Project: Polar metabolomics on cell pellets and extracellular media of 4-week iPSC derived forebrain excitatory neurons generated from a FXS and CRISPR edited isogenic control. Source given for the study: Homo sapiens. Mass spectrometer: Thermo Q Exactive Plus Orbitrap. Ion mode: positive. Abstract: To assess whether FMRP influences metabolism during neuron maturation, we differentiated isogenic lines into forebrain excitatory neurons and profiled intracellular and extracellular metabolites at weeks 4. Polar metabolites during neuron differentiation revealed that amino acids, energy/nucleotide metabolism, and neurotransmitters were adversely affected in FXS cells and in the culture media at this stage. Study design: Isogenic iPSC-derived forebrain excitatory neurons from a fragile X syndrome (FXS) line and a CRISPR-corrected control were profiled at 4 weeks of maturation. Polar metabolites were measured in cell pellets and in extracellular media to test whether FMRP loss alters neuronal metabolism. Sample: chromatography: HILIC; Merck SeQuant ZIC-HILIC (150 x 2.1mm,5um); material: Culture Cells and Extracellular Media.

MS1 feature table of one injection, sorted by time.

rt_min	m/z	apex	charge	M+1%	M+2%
6.31	84.064	5.0e4	-	-	-
6.33	72.078	4.6e5	-	-	-
6.33	145.134	1.8e5	-	-	-
6.33	190.144	1.7e5	-	-	-
6.33	155.154	1.5e5	-	-	-
6.33	127.050	1.3e5	-	-	-
6.33	137.107	1.3e5	-	-	-
6.33	120.066	1.2e5	-	-	-
6.33	128.082	1.1e5	-	-	-
6.33	172.170	9.9e4	-	-	-
6.33	154.086	8.7e4	-	-	-
6.33	147.055	6.7e4	-	-	-
6.36	301.111	4.7e5	-	-	-
6.36	194.085	3.2e5	-	-	-
6.36	314.139	3.2e5	-	-	-
6.36	72.062	2.8e5	-	-	-
6.36	263.135	1.8e5	-	-	-
6.36	396.195	1.7e5	-	-	-
6.36	341.103	1.6e5	-	-	-
6.36	196.064	1.6e5	-	-	-
6.36	102.067	1.0e5	-	-	-
6.36	166.098	9.9e4	-	-	-
6.38	144.982	5.3e5	-	-	-
6.38	222.109	4.7e5	-	-	-
6.38	470.143	2.4e5	-	-	-
6.38	418.177	2.3e5	-	-	-
6.38	252.144	1.9e5	-	-	-
6.38	94.066	1.4e5	-	-	-
6.38	224.107	1.2e5	-	-	-
6.38	212.212	1.2e5	-	-	-
6.38	213.123	9.7e4	-	-	-
6.38	303.133	8.7e4	-	-	-
6.38	266.080	8.5e4	-	-	-
6.38	228.123	8.4e4	-	-	-
6.40	76.095	5.2e5	-	-	-
6.40	221.092	2.8e5	-	-	-
6.40	291.085	2.2e5	-	-	-
6.40	373.138	1.6e5	-	-	-
6.40	278.248	1.0e5	-	-	-
6.40	354.078	6.8e4	-	-	-
